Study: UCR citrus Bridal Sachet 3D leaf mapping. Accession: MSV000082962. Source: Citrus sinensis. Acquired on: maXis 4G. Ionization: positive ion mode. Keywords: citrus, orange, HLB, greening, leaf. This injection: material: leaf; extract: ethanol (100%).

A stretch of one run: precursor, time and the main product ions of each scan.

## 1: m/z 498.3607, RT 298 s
- (498.3595 1.00)
- (175.1297 0.75)
- (233.1746 0.40)
- (173.1078 0.30)
- (495.2397 0.28)
- (193.1217 0.19)
- (365.6517 0.19)
- (422.1770 0.17)
- (117.0873 0.16)
- (367.0857 0.15)

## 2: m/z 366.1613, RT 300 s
- (357.1581 1.00)
- (357.6555 0.28)
- (121.1023 0.12)
- (311.0639 0.11)
- (107.0841 0.09)
- (137.0947 0.09)
- (149.0307 0.09)
- (277.2227 0.08)
- (321.0350 0.08)
- (253.1597 0.08)

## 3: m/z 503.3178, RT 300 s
- (503.3170 1.00)
- (501.3414 0.08)
- (500.6831 0.06)
- (128.0693 0.05)
- (373.1347 0.05)
- (348.9798 0.05)
- (483.3609 0.05)
- (424.2854 0.05)
- (434.8925 0.05)
- (354.9945 0.04)

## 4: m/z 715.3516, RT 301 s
- (715.3456 1.00)
- (532.2679 0.17)
- (352.2538 0.14)
- (128.0597 0.12)
- (487.1588 0.09)
- (131.0756 0.08)
- (659.0734 0.08)
- (327.1193 0.08)
- (539.2269 0.08)
- (260.2070 0.08)

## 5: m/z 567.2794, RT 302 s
- (567.2781 1.00)
- (565.3096 0.11)
- (291.1820 0.09)
- (289.1817 0.09)
- (550.1916 0.09)
- (564.2876 0.08)
- (522.9598 0.08)
- (503.1478 0.07)
- (405.2274 0.07)
- (455.3203 0.07)

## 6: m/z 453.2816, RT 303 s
- (453.2770 1.00)
- (117.0907 0.11)
- (229.0784 0.10)
- (308.9508 0.09)
- (345.0151 0.09)
- (333.1791 0.09)
- (232.1471 0.09)
- (251.1856 0.09)
- (399.1742 0.09)
- (422.0367 0.08)

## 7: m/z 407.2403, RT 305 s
- (407.2385 1.00)
- (135.1161 0.14)
- (251.1327 0.10)
- (398.6908 0.09)
- (401.0509 0.09)
- (250.1008 0.08)
- (211.0704 0.08)
- (359.0401 0.07)
- (101.0584 0.06)
- (225.0214 0.06)

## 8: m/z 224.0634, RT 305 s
- (149.0225 1.00)
- (177.0538 0.31)
- (209.0098 0.31)
- (151.0265 0.16)
- (210.0170 0.10)
- (148.9960 0.10)
- (168.0288 0.10)
- (224.0616 0.10)
- (119.0880 0.09)
- (131.0005 0.08)

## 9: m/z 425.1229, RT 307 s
- (425.1242 1.00)
- (395.0687 0.21)
- (410.1017 0.12)
- (232.9741 0.12)
- (400.8499 0.11)
- (288.2093 0.09)
- (331.9974 0.08)
- (370.9841 0.08)
- (249.1130 0.08)
- (244.9937 0.07)

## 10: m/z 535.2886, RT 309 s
- (535.2880 1.00)
- (400.4227 0.20)
- (532.3962 0.20)
- (165.0964 0.20)
- (518.9366 0.15)
- (480.3152 0.14)
- (195.1272 0.13)
- (315.1003 0.13)
- (121.0633 0.12)
- (284.0465 0.12)

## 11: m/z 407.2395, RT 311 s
- (407.2382 1.00)
- (405.1585 0.15)
- (405.2598 0.14)
- (241.0719 0.12)
- (315.0524 0.08)
- (213.0305 0.07)
- (189.0940 0.06)
- (214.9596 0.06)
- (130.9828 0.05)
- (173.1192 0.05)

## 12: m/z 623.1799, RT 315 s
- (623.1794 1.00)
- (401.0719 0.81)
- (409.0823 0.39)
- (402.0754 0.20)
- (416.0926 0.19)
- (400.0803 0.15)
- (320.0305 0.14)
- (339.0611 0.10)
- (385.0540 0.09)
- (407.1100 0.08)

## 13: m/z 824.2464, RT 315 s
- (425.1206 1.00)
- (395.0741 0.18)
- (426.1240 0.16)
- (410.0970 0.08)
- (623.1793 0.04)
- (396.0784 0.03)
- (623.6823 0.03)
- (401.0692 0.03)
- (624.1811 0.02)
- (427.1253 0.02)

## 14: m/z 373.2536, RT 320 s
- (373.2526 1.00)
- (345.0612 0.29)
- (327.0567 0.24)
- (342.0726 0.21)
- (360.0894 0.14)
- (299.0640 0.13)
- (371.1266 0.13)
- (335.1290 0.12)
- (197.0161 0.10)
- (325.0607 0.09)

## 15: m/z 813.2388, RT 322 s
- (425.1187 1.00)
- (395.0711 0.30)
- (426.1212 0.23)
- (811.4084 0.13)
- (255.1569 0.10)
- (473.2961 0.10)
- (759.8480 0.08)
- (765.3771 0.08)
- (568.2026 0.08)
- (809.8372 0.08)

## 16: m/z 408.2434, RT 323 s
- (408.2448 1.00)
- (353.2364 0.13)
- (289.1010 0.11)
- (99.0809 0.10)
- (348.1491 0.09)
- (359.2736 0.09)
- (310.0670 0.08)
- (406.2508 0.08)
- (325.1598 0.08)
- (305.1440 0.07)

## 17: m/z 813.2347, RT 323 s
- (425.1167 1.00)
- (407.2399 0.88)
- (426.1293 0.42)
- (410.0990 0.27)
- (395.0737 0.22)
- (408.2645 0.15)
- (427.1292 0.14)
- (210.0386 0.14)
- (396.0759 0.14)
- (426.2321 0.11)

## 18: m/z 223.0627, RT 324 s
- (223.0651 1.00)
- (209.0101 0.89)
- (177.9638 0.34)
- (207.0365 0.28)
- (200.0721 0.23)
- (208.9718 0.23)
- (199.1092 0.21)
- (180.9709 0.20)
- (171.0246 0.17)
- (198.9872 0.13)

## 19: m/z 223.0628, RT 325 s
- (223.0622 1.00)
- (144.0446 0.34)
- (207.2127 0.30)
- (137.1271 0.28)
- (191.0688 0.28)
- (111.0442 0.22)
- (209.0193 0.21)
- (194.9914 0.19)
- (149.0098 0.16)
- (199.0024 0.16)

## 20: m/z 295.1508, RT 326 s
- (295.1509 1.00)
- (142.0210 0.22)
- (275.1986 0.16)
- (277.1941 0.11)
- (194.0872 0.10)
- (125.0207 0.09)
- (263.2081 0.08)
- (276.2004 0.08)
- (210.1098 0.08)
- (211.1131 0.08)

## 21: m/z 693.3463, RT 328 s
- (693.3450 1.00)
- (469.2045 0.17)
- (373.1253 0.16)
- (352.2821 0.08)
- (286.1615 0.07)
- (493.3024 0.06)
- (95.0890 0.05)
- (495.2910 0.05)
- (219.1152 0.05)
- (293.1663 0.05)

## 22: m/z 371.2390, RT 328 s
- (371.2380 1.00)
- (369.1775 0.07)
- (291.0704 0.05)
- (245.0599 0.05)
- (343.0819 0.04)
- (133.0798 0.04)
- (315.0792 0.04)
- (369.2243 0.04)
- (277.2098 0.04)
- (341.0660 0.03)

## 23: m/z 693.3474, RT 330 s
- (693.3490 1.00)
- (469.2078 0.19)
- (269.1721 0.13)
- (572.3181 0.13)
- (458.0714 0.11)
- (455.1277 0.10)
- (350.0963 0.10)
- (423.1953 0.10)
- (161.1389 0.09)
- (201.0841 0.09)

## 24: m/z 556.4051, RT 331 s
- (556.4071 1.00)
- (233.1733 0.56)
- (386.4704 0.25)
- (532.2164 0.23)
- (205.0498 0.21)
- (273.1018 0.21)
- (505.6971 0.17)
- (233.0798 0.16)
- (347.2421 0.16)
- (101.0946 0.15)

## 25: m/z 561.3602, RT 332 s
- (561.3616 1.00)
- (559.3508 0.06)
- (558.6908 0.06)
- (278.9014 0.05)
- (199.1524 0.05)
- (279.1563 0.05)
- (356.9371 0.04)
- (381.6677 0.04)
- (313.1080 0.04)
- (417.0794 0.04)

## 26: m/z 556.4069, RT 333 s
- (556.4060 1.00)
- (175.1324 0.36)
- (553.2810 0.20)
- (122.1072 0.19)
- (247.0956 0.18)
- (541.3971 0.17)
- (117.0985 0.17)
- (369.0544 0.17)
- (176.1265 0.16)
- (518.3366 0.16)

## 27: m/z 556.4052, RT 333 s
- (556.4088 1.00)
- (117.0912 0.68)
- (115.0744 0.67)
- (553.3027 0.39)
- (108.8975 0.39)
- (175.1326 0.38)
- (173.1173 0.33)
- (553.2811 0.32)
- (233.1767 0.31)
- (515.1979 0.27)

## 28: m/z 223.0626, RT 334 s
- (209.0113 1.00)
- (178.9560 0.42)
- (113.0968 0.28)
- (123.1146 0.28)
- (182.9433 0.26)
- (115.0371 0.23)
- (200.9630 0.22)
- (209.9934 0.22)
- (203.9737 0.18)
- (186.9879 0.14)

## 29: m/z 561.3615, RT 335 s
- (561.3597 1.00)
- (293.0216 0.16)
- (553.1874 0.12)
- (277.1281 0.11)
- (473.9948 0.10)
- (517.1430 0.10)
- (512.1655 0.10)
- (136.1264 0.10)
- (151.0374 0.10)
- (223.1147 0.09)

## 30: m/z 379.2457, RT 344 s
- (379.2442 1.00)
- (208.0005 0.13)
- (143.9967 0.10)
- (311.1531 0.08)
- (340.1523 0.08)
- (377.0214 0.08)
- (269.9669 0.07)
- (230.9958 0.07)
- (341.1625 0.07)
- (377.2327 0.07)

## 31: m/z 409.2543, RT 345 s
- (409.2571 1.00)
- (234.8306 0.06)
- (373.0929 0.05)
- (233.1923 0.05)
- (295.1285 0.05)
- (372.1860 0.05)
- (396.4288 0.05)
- (255.9675 0.04)
- (307.1411 0.04)
- (407.2415 0.04)

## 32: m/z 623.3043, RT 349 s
- (621.4183 1.00)
- (323.1436 0.83)
- (324.1519 0.23)
- (620.4485 0.05)
- (621.3618 0.05)
- (323.1888 0.04)
- (352.2075 0.03)
- (241.1435 0.03)
- (270.0993 0.03)
- (548.2441 0.02)

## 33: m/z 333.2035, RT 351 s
- (333.2010 1.00)
- (251.1042 0.11)
- (199.0316 0.10)
- (149.0611 0.08)
- (225.0401 0.08)
- (234.9472 0.08)
- (331.1280 0.08)
- (213.1167 0.07)
- (273.1206 0.07)
- (289.9139 0.07)

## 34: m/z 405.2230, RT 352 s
- (405.2240 1.00)
- (325.2157 0.13)
- (263.1989 0.11)
- (306.1361 0.09)
- (131.0853 0.09)
- (165.0491 0.08)
- (188.0340 0.08)
- (301.0984 0.08)
- (400.9858 0.08)
- (367.1093 0.06)

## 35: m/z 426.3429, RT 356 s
- (117.0907 1.00)
- (409.3158 0.76)
- (330.0727 0.67)
- (175.1294 0.35)
- (329.0623 0.35)
- (426.3386 0.33)
- (331.0748 0.23)
- (331.0974 0.22)
- (410.3312 0.21)
- (291.2200 0.21)

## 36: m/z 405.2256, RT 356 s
- (405.2254 1.00)
- (357.0589 0.22)
- (347.0719 0.12)
- (375.0657 0.11)
- (373.0992 0.09)
- (389.0829 0.09)
- (289.0540 0.07)
- (361.0637 0.06)
- (332.0482 0.05)
- (167.0229 0.05)

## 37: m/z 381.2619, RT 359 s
- (381.2627 1.00)
- (286.0384 0.14)
- (379.2610 0.13)
- (161.0928 0.12)
- (365.2406 0.09)
- (337.1058 0.08)
- (125.0332 0.07)
- (336.8990 0.07)
- (190.9130 0.07)
- (127.1076 0.06)

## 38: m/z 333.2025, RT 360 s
- (333.2003 1.00)
- (331.1956 0.16)
- (135.0847 0.09)
- (326.9020 0.09)
- (331.2233 0.07)
- (79.0545 0.07)
- (265.1465 0.06)
- (149.0531 0.06)
- (147.0379 0.05)
- (225.0790 0.05)

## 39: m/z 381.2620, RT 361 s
- (381.2586 1.00)
- (379.2410 0.30)
- (98.0581 0.13)
- (303.1683 0.12)
- (379.1884 0.12)
- (203.1756 0.11)
- (245.1621 0.11)
- (360.2105 0.11)
- (271.1623 0.10)
- (338.9489 0.10)

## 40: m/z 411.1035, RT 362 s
- (411.1081 1.00)
- (381.0561 0.09)
- (213.1553 0.06)
- (123.0381 0.06)
- (159.1378 0.06)
- (117.0976 0.05)
- (409.1017 0.04)
- (233.0302 0.04)
- (409.1776 0.04)
- (229.0719 0.03)

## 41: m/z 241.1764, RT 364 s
- (81.0305 1.00)
- (139.0713 0.42)
- (153.0853 0.34)
- (142.0620 0.28)
- (183.1354 0.20)
- (177.1278 0.12)
- (237.0355 0.12)
- (211.0414 0.08)
- (211.1286 0.07)
- (99.0399 0.07)

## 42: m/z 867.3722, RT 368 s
- (453.1687 1.00)
- (454.1633 0.24)
- (437.1975 0.13)
- (581.7536 0.07)
- (426.8199 0.07)
- (718.7383 0.07)
- (271.0831 0.07)
- (455.1677 0.06)
- (456.1778 0.05)
- (854.9188 0.05)

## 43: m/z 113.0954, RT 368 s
- (113.0940 1.00)
- (95.0855 0.29)
- (90.9445 0.07)
- (100.9448 0.07)

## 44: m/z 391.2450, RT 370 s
- (391.2462 1.00)
- (389.1232 0.34)
- (359.0707 0.14)
- (341.0647 0.11)
- (389.0790 0.08)
- (269.1793 0.07)
- (331.0876 0.07)
- (285.0788 0.07)
- (360.0749 0.05)
- (307.0977 0.05)

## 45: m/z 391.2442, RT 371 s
- (391.2420 1.00)
- (389.1185 0.38)
- (360.0869 0.09)
- (359.0827 0.07)
- (243.0162 0.06)
- (374.0999 0.06)
- (323.1431 0.06)
- (388.9482 0.05)
- (169.0153 0.05)
- (389.2320 0.05)

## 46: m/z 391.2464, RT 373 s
- (389.1211 1.00)
- (331.0773 0.26)
- (389.2362 0.20)
- (359.0716 0.19)
- (293.1270 0.15)
- (273.0246 0.15)
- (134.0957 0.14)
- (299.0585 0.13)
- (313.0663 0.13)
- (356.0810 0.12)

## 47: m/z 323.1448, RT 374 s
- (323.1433 1.00)
- (300.9207 0.14)
- (246.9828 0.11)
- (247.1721 0.10)
- (261.0764 0.08)
- (291.1819 0.08)
- (139.0069 0.08)
- (249.1105 0.08)
- (304.9325 0.08)
- (129.0531 0.06)

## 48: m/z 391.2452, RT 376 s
- (391.2448 1.00)
- (389.1215 0.70)
- (359.0764 0.29)
- (331.0816 0.24)
- (374.1034 0.12)
- (389.2693 0.10)
- (197.0065 0.09)
- (313.0704 0.08)
- (231.0699 0.07)
- (337.1628 0.07)

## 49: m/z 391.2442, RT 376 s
- (391.2436 1.00)
- (389.1219 0.34)
- (321.9707 0.06)
- (389.2112 0.05)
- (271.0329 0.04)
- (313.0572 0.04)
- (261.1384 0.03)
- (167.0441 0.03)
- (229.1506 0.03)
- (342.1233 0.03)

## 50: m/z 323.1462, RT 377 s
- (147.0537 1.00)
- (323.1429 0.56)
- (300.0493 0.10)
- (262.1708 0.08)
- (135.1187 0.05)
- (147.0189 0.05)
- (148.0574 0.05)
- (148.8969 0.05)
- (262.8810 0.05)
- (321.2350 0.04)

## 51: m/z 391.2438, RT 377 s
- (389.1234 1.00)
- (391.2426 0.81)
- (359.0809 0.26)
- (389.2465 0.17)
- (285.0806 0.09)
- (341.0631 0.09)
- (210.2054 0.08)
- (313.0734 0.08)
- (313.1081 0.08)
- (347.0699 0.08)

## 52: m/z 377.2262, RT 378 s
- (377.2298 1.00)
- (375.2119 0.25)
- (375.1048 0.24)
- (332.1672 0.12)
- (231.0141 0.10)
- (309.1363 0.09)
- (332.9452 0.09)
- (361.0832 0.08)
- (251.1651 0.07)
- (266.2048 0.07)

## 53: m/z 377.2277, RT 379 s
- (377.2297 1.00)
- (375.2149 0.20)
- (157.0843 0.06)
- (189.0325 0.06)
- (267.9583 0.06)
- (140.0047 0.05)
- (302.1099 0.05)
- (206.0056 0.04)
- (231.1082 0.04)
- (351.1685 0.04)

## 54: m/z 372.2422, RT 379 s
- (372.2433 1.00)
- (356.2130 0.15)
- (357.2109 0.09)
- (321.2498 0.07)
- (284.1525 0.06)
- (199.1500 0.06)
- (273.1839 0.06)
- (316.1632 0.06)
- (199.1172 0.05)
- (137.0813 0.05)

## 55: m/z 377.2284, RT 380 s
- (377.2285 1.00)
- (375.1047 0.39)
- (319.0764 0.11)
- (305.2150 0.09)
- (248.9432 0.08)
- (314.0407 0.08)
- (270.9453 0.08)
- (317.1941 0.08)
- (358.1763 0.08)
- (143.0936 0.08)

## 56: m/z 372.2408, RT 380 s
- (372.2415 1.00)
- (149.0922 0.15)
- (155.0757 0.14)
- (182.0251 0.13)
- (355.2443 0.12)
- (195.1334 0.12)
- (340.1782 0.12)
- (84.9564 0.11)
- (269.0850 0.11)
- (356.2041 0.11)

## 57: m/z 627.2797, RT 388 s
- (627.2773 1.00)
- (625.3940 0.38)
- (567.2572 0.18)
- (433.2079 0.15)
- (568.2699 0.15)
- (507.2406 0.14)
- (590.4078 0.13)
- (525.2374 0.12)
- (469.1817 0.10)
- (373.1025 0.10)

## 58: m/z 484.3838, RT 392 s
- (117.0907 1.00)
- (484.3833 0.99)
- (467.3580 0.49)
- (233.1735 0.31)
- (291.2154 0.30)
- (468.3564 0.20)
- (481.2549 0.18)
- (176.1299 0.16)
- (189.0902 0.16)
- (121.0704 0.16)

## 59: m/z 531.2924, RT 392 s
- (531.2980 1.00)
- (387.0597 0.12)
- (515.3558 0.12)
- (87.0591 0.11)
- (207.1344 0.10)
- (422.0370 0.09)
- (298.9061 0.09)
- (419.9030 0.09)
- (289.0928 0.09)
- (365.1736 0.09)

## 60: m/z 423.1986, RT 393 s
- (423.1977 1.00)
- (269.0956 0.12)
- (394.7042 0.11)
- (81.0709 0.10)
- (281.1305 0.09)
- (407.3326 0.09)
- (177.1152 0.08)
- (336.9361 0.08)
- (399.2046 0.07)
- (207.1424 0.07)

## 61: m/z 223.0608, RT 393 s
- (223.0597 1.00)
- (209.0122 0.55)
- (151.0416 0.31)
- (186.0322 0.31)
- (184.0013 0.28)
- (169.0374 0.27)
- (158.9074 0.16)
- (190.9964 0.16)
- (207.0294 0.13)
- (141.9564 0.12)

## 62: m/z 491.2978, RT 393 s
- (489.3392 1.00)
- (471.3348 0.11)
- (263.0661 0.09)
- (489.4004 0.08)
- (207.1314 0.07)
- (489.0619 0.06)
- (451.0356 0.06)
- (416.9879 0.05)
- (489.2184 0.05)
- (267.1541 0.05)

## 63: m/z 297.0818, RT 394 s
- (283.0318 1.00)
- (225.0430 0.44)
- (281.0503 0.43)
- (266.9976 0.42)
- (228.9992 0.26)
- (223.0260 0.26)
- (209.0109 0.18)
- (247.0108 0.18)
- (267.9957 0.17)
- (265.0161 0.15)

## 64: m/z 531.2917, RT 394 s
- (531.2931 1.00)
- (307.1540 0.15)
- (516.3625 0.12)
- (461.9708 0.09)
- (511.2102 0.08)
- (303.1649 0.08)
- (468.1275 0.08)
- (255.1588 0.07)
- (321.1597 0.07)
- (356.1562 0.07)

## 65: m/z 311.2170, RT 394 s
- (225.0429 1.00)
- (223.0605 0.42)
- (191.0008 0.25)
- (209.0102 0.22)
- (141.0925 0.21)
- (227.0212 0.20)
- (266.9968 0.19)
- (223.1344 0.17)
- (299.0559 0.17)
- (212.1004 0.10)

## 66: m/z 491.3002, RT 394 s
- (489.3403 1.00)
- (399.0412 0.12)
- (371.0405 0.12)
- (242.9971 0.10)
- (471.3270 0.09)
- (372.0525 0.09)
- (473.2915 0.09)
- (223.0651 0.08)
- (207.1339 0.08)
- (491.3048 0.08)

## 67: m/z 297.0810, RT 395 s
- (283.0308 1.00)
- (225.0401 0.81)
- (266.9959 0.78)
- (284.0291 0.42)
- (281.0488 0.33)
- (285.0269 0.17)
- (268.9964 0.16)
- (265.0195 0.14)
- (227.0246 0.14)
- (297.0851 0.14)

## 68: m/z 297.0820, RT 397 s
- (283.0308 1.00)
- (281.0498 0.39)
- (225.0429 0.32)
- (284.0308 0.26)
- (267.9904 0.23)
- (282.9935 0.22)
- (297.0786 0.20)
- (282.9654 0.14)
- (285.8503 0.14)
- (266.8144 0.13)

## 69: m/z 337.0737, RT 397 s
- (337.0764 1.00)
- (246.9191 0.14)
- (165.0880 0.09)
- (149.0160 0.08)
- (226.0732 0.08)
- (247.1852 0.07)
- (150.1017 0.07)
- (231.8876 0.07)
- (264.9119 0.07)
- (125.0977 0.06)

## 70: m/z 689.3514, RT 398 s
- (689.3494 1.00)
- (465.2057 0.49)
- (629.9600 0.06)
- (608.9326 0.06)
- (233.1821 0.06)
- (488.3020 0.06)
- (676.6052 0.06)
- (221.0571 0.06)
- (631.3608 0.06)
- (367.1426 0.05)

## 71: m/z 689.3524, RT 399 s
- (689.3517 1.00)
- (465.2159 0.14)
- (466.2056 0.05)
- (514.0439 0.04)
- (133.0846 0.04)
- (282.1856 0.04)
- (482.0749 0.03)
- (280.9994 0.03)
- (520.1587 0.03)
- (337.2097 0.03)

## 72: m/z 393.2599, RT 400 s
- (393.2597 1.00)
- (177.0515 0.11)
- (348.0840 0.11)
- (149.0221 0.10)
- (312.0889 0.09)
- (391.0687 0.09)
- (310.8882 0.09)
- (353.1619 0.08)
- (137.9747 0.08)
- (267.0847 0.08)

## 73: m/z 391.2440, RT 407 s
- (391.2436 1.00)
- (331.0782 0.22)
- (146.9958 0.11)
- (134.0908 0.11)
- (373.0258 0.11)
- (389.1954 0.11)
- (389.1234 0.10)
- (263.1817 0.09)
- (264.9577 0.09)
- (306.1364 0.09)

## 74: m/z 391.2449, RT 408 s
- (391.2420 1.00)
- (389.1246 0.17)
- (285.0934 0.07)
- (389.2062 0.06)
- (313.0711 0.05)
- (89.0588 0.05)
- (299.1357 0.05)
- (341.0582 0.05)
- (354.2362 0.05)
- (389.2420 0.04)

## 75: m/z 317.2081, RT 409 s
- (317.2057 1.00)
- (223.0636 0.29)
- (107.0830 0.23)
- (225.0369 0.21)
- (135.0870 0.21)
- (315.1616 0.20)
- (269.1380 0.17)
- (209.1164 0.17)
- (209.0224 0.16)
- (271.1655 0.12)

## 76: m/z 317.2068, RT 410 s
- (317.2084 1.00)
- (255.1215 0.13)
- (142.0883 0.10)
- (299.2064 0.09)
- (191.0008 0.08)
- (281.0157 0.08)
- (246.9728 0.07)
- (269.1343 0.06)
- (148.9910 0.06)
- (168.0964 0.06)

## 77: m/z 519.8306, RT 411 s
- (133.0836 1.00)
- (89.0584 0.65)
- (243.1520 0.62)
- (188.1052 0.52)
- (166.0914 0.51)
- (459.2867 0.48)
- (508.8489 0.40)
- (221.1308 0.39)
- (147.0813 0.38)
- (511.8277 0.38)

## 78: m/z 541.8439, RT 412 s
- (177.1124 1.00)
- (133.0848 0.85)
- (89.0605 0.57)
- (254.1426 0.56)
- (533.3273 0.55)
- (232.1290 0.52)
- (221.1360 0.48)
- (243.1498 0.46)
- (259.2063 0.42)
- (188.0996 0.41)

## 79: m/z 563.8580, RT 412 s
- (89.0605 1.00)
- (133.0828 0.64)
- (210.1154 0.49)
- (221.1385 0.47)
- (254.1391 0.42)
- (230.1454 0.38)
- (353.1606 0.32)
- (177.1156 0.31)
- (113.1359 0.30)
- (393.2139 0.30)

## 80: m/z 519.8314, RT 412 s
- (511.3183 1.00)
- (133.0855 0.87)
- (177.1158 0.85)
- (89.0581 0.82)
- (254.1430 0.60)
- (508.8328 0.46)
- (349.1850 0.38)
- (500.3304 0.37)
- (276.1422 0.35)
- (131.0681 0.32)

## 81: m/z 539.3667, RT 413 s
- (537.3257 1.00)
- (254.1421 0.26)
- (324.7483 0.25)
- (144.0802 0.19)
- (195.1627 0.18)
- (133.0868 0.17)
- (296.6975 0.17)
- (147.0899 0.16)
- (243.1545 0.16)
- (265.1762 0.16)

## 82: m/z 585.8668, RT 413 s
- (89.0582 1.00)
- (585.8614 0.94)
- (583.3870 0.84)
- (188.1005 0.83)
- (575.3814 0.75)
- (570.3173 0.71)
- (221.1357 0.68)
- (583.8776 0.67)
- (327.1987 0.65)
- (232.1238 0.60)

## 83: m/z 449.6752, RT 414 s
- (449.6745 1.00)
- (130.0493 0.35)
- (252.0970 0.25)
- (312.1190 0.16)
- (274.1094 0.13)
- (238.0934 0.12)
- (243.0638 0.11)
- (177.0303 0.11)
- (432.7713 0.11)
- (89.0586 0.11)

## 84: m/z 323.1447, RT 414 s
- (323.1432 1.00)
- (265.1016 0.14)
- (305.1781 0.09)
- (151.1066 0.08)
- (183.1185 0.07)
- (204.9463 0.07)
- (254.9766 0.07)
- (255.1816 0.07)
- (291.0967 0.07)
- (133.1037 0.07)

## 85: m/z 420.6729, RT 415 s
- (420.6745 1.00)
- (253.1093 0.21)
- (253.1347 0.20)
- (379.1949 0.18)
- (84.0404 0.18)
- (133.0445 0.16)
- (379.0107 0.15)
- (174.0710 0.14)
- (383.1451 0.14)
- (389.0810 0.14)

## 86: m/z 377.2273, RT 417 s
- (377.2294 1.00)
- (211.0188 0.17)
- (305.1730 0.17)
- (375.2055 0.15)
- (199.1748 0.11)
- (284.0105 0.11)
- (81.0697 0.10)
- (316.0250 0.10)
- (338.9834 0.10)
- (304.9879 0.09)

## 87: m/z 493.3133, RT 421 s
- (493.3122 1.00)
- (491.3023 0.18)
- (105.0687 0.13)
- (349.9135 0.11)
- (363.0306 0.11)
- (136.0430 0.11)
- (304.0467 0.11)
- (133.0871 0.10)
- (247.1646 0.10)
- (470.0335 0.10)

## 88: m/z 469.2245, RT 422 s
- (460.2188 1.00)
- (469.2313 0.59)
- (460.7254 0.29)
- (199.1268 0.17)
- (155.0261 0.15)
- (257.0766 0.15)
- (440.1792 0.15)
- (103.0807 0.15)
- (460.7837 0.14)
- (164.9875 0.14)

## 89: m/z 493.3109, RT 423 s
- (493.3111 1.00)
- (491.3029 0.25)
- (473.2858 0.12)
- (184.0681 0.12)
- (483.2868 0.12)
- (439.2402 0.11)
- (284.7708 0.11)
- (474.2943 0.11)
- (361.1141 0.10)
- (236.0673 0.09)

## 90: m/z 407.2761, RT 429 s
- (407.2742 1.00)
- (405.2590 0.41)
- (368.9872 0.11)
- (370.8783 0.09)
- (381.9447 0.09)
- (215.0226 0.08)
- (129.0986 0.08)
- (268.1491 0.08)
- (358.9777 0.08)
- (99.0805 0.07)

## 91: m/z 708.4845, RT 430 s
- (708.4862 1.00)
- (233.1880 0.24)
- (574.7975 0.17)
- (489.3231 0.15)
- (697.6712 0.15)
- (89.0575 0.14)
- (203.0887 0.14)
- (343.1377 0.14)
- (691.4771 0.14)
- (147.0736 0.13)

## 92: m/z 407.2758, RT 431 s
- (407.2715 1.00)
- (405.2657 0.25)
- (360.1763 0.10)
- (293.1421 0.06)
- (360.7044 0.05)
- (142.0747 0.05)
- (161.0289 0.05)
- (143.0830 0.05)
- (342.4196 0.05)
- (277.0887 0.05)

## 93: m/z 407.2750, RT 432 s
- (407.2759 1.00)
- (405.2631 0.97)
- (243.1525 0.09)
- (387.2358 0.08)
- (175.1229 0.07)
- (301.9608 0.07)
- (310.0633 0.07)
- (375.0746 0.07)
- (321.0354 0.07)
- (390.9880 0.07)

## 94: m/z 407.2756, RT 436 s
- (407.2739 1.00)
- (405.2596 0.55)
- (299.1435 0.21)
- (156.1155 0.09)
- (233.0327 0.08)
- (299.1080 0.08)
- (342.2095 0.08)
- (125.1040 0.06)
- (276.1069 0.06)
- (282.1091 0.06)

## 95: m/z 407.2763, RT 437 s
- (407.2747 1.00)
- (405.2615 0.82)
- (394.0598 0.13)
- (287.1172 0.12)
- (318.1367 0.12)
- (380.0629 0.12)
- (206.9126 0.11)
- (173.1249 0.11)
- (90.9781 0.09)
- (138.0890 0.09)

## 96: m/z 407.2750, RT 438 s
- (407.2769 1.00)
- (405.2609 0.50)
- (243.1549 0.06)
- (167.0223 0.05)
- (107.0813 0.05)
- (348.1037 0.04)
- (395.1989 0.04)
- (359.1665 0.04)
- (135.1188 0.04)
- (265.0838 0.04)

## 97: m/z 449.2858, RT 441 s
- (225.0411 1.00)
- (252.8957 0.53)
- (444.2501 0.48)
- (156.0781 0.45)
- (429.2843 0.45)
- (356.0920 0.41)
- (297.1301 0.39)
- (389.1860 0.39)
- (430.2655 0.36)
- (235.1537 0.32)

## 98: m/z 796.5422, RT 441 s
- (796.5500 1.00)
- (89.0613 0.28)
- (779.5028 0.23)
- (664.3405 0.18)
- (79.0535 0.16)
- (519.3245 0.16)
- (581.1442 0.15)
- (122.0678 0.14)
- (563.9203 0.14)
- (312.1890 0.13)

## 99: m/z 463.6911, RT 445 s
- (463.6949 1.00)
- (130.0480 0.66)
- (459.2099 0.28)
- (426.1786 0.26)
- (455.1822 0.25)
- (426.6824 0.24)
- (76.0391 0.21)
- (383.1577 0.21)
- (409.1535 0.18)
- (447.6820 0.16)

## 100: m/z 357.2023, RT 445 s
- (357.2033 1.00)
- (171.1367 0.11)
- (306.0389 0.10)
- (318.1225 0.09)
- (238.9785 0.09)
- (237.1853 0.09)
- (121.0646 0.08)
- (113.1310 0.08)
- (327.0428 0.08)
- (159.1131 0.07)

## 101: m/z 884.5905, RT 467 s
- (884.5937 1.00)
- (89.0603 0.27)
- (277.2221 0.23)
- (867.5730 0.21)
- (868.5781 0.19)
- (165.0908 0.15)
- (233.1498 0.15)
- (234.1889 0.14)
- (327.9875 0.11)
- (665.7766 0.11)

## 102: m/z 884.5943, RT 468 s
- (884.5960 1.00)
- (233.1917 0.34)
- (133.0765 0.13)
- (523.2803 0.11)
- (89.0583 0.10)
- (272.8451 0.09)
- (117.0890 0.09)
- (277.2147 0.09)
- (320.8820 0.09)
- (287.1404 0.08)

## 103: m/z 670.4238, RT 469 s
- (670.4251 1.00)
- (331.1816 0.04)
- (419.2223 0.04)
- (463.2852 0.03)
- (667.4866 0.03)
- (597.3200 0.03)
- (127.0380 0.03)
- (167.0963 0.03)
- (666.4942 0.03)
- (611.3439 0.02)

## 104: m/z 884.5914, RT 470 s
- (884.5979 1.00)
- (89.0588 0.21)
- (233.1903 0.19)
- (277.2159 0.13)
- (275.2000 0.12)
- (209.1216 0.11)
- (842.4219 0.11)
- (867.5698 0.10)
- (147.0754 0.10)
- (218.1674 0.10)

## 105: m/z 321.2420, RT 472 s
- (299.0616 1.00)
- (275.2007 0.86)
- (117.0672 0.27)
- (119.0844 0.24)
- (286.1142 0.19)
- (281.0488 0.17)
- (221.0750 0.17)
- (305.2662 0.17)
- (203.1823 0.15)
- (193.0175 0.15)

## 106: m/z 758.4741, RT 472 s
- (758.4708 1.00)
- (755.5249 0.11)
- (754.5150 0.08)
- (199.0935 0.08)
- (155.0660 0.07)
- (139.0687 0.06)
- (227.0902 0.05)
- (390.7135 0.04)
- (435.2196 0.04)
- (419.2206 0.04)

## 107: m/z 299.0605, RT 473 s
- (299.0610 1.00)
- (283.0328 0.22)
- (173.1345 0.10)
- (281.0966 0.10)
- (267.0029 0.10)
- (225.0456 0.09)
- (251.0893 0.07)
- (145.0176 0.06)
- (282.0543 0.06)
- (132.0492 0.05)

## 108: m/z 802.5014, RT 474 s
- (802.4957 1.00)
- (798.5400 0.16)
- (232.0919 0.08)
- (551.3050 0.07)
- (567.2957 0.06)
- (344.1913 0.06)
- (799.5566 0.05)
- (89.0583 0.05)
- (441.2637 0.05)
- (609.2930 0.05)

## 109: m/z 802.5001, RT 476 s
- (802.4991 1.00)
- (798.5439 0.16)
- (391.1964 0.10)
- (215.0855 0.10)
- (523.2372 0.08)
- (127.0347 0.08)
- (218.0658 0.07)
- (250.0131 0.06)
- (799.5567 0.06)
- (315.1870 0.05)

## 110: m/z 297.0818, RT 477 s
- (266.9998 1.00)
- (265.0212 0.79)
- (283.0276 0.53)
- (248.9855 0.42)
- (282.0521 0.32)
- (225.0389 0.31)
- (99.0162 0.29)
- (207.0497 0.27)
- (152.0079 0.25)
- (209.0083 0.25)

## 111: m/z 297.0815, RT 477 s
- (283.0282 1.00)
- (266.9984 0.78)
- (281.0497 0.73)
- (284.0296 0.52)
- (225.0414 0.46)
- (265.0279 0.34)
- (285.0226 0.34)
- (226.0460 0.30)
- (297.0833 0.25)
- (209.0096 0.22)

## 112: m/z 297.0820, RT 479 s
- (283.0289 1.00)
- (225.0401 0.89)
- (266.9985 0.87)
- (229.0029 0.77)
- (216.0452 0.41)
- (285.0222 0.38)
- (265.0370 0.36)
- (289.0445 0.33)
- (248.9703 0.30)
- (280.0329 0.28)

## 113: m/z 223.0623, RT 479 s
- (223.0623 1.00)
- (209.0117 0.64)
- (207.0286 0.29)
- (208.0436 0.26)
- (165.0328 0.24)
- (93.0373 0.21)
- (162.9684 0.20)
- (192.0060 0.17)
- (214.9873 0.16)
- (91.0557 0.16)

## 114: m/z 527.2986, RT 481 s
- (527.3025 1.00)
- (515.3559 0.26)
- (233.1889 0.25)
- (89.0613 0.17)
- (247.1347 0.15)
- (436.1475 0.15)
- (165.0875 0.14)
- (121.0624 0.10)
- (135.1092 0.09)
- (381.2421 0.08)

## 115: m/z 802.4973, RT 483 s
- (802.5003 1.00)
- (798.5560 0.17)
- (463.2534 0.15)
- (155.0653 0.12)
- (331.1767 0.12)
- (551.2975 0.10)
- (784.0499 0.09)
- (173.0388 0.07)
- (409.2310 0.07)
- (799.5642 0.07)

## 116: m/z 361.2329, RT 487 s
- (361.2381 1.00)
- (359.2164 0.38)
- (218.0961 0.09)
- (359.6903 0.08)
- (302.9600 0.07)
- (243.1437 0.06)
- (249.1043 0.05)
- (303.0404 0.05)
- (122.1048 0.05)
- (192.8837 0.05)

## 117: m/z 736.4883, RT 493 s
- (736.4816 1.00)
- (233.1895 0.35)
- (277.2182 0.24)
- (278.2178 0.22)
- (89.0522 0.15)
- (131.0741 0.12)
- (252.0543 0.09)
- (669.4198 0.08)
- (205.1012 0.08)
- (283.1591 0.08)

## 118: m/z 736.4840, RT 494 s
- (736.4830 1.00)
- (131.0718 0.32)
- (177.1124 0.27)
- (277.2141 0.21)
- (170.9878 0.19)
- (121.0619 0.18)
- (165.0917 0.17)
- (669.4019 0.17)
- (349.0194 0.16)
- (89.0554 0.16)
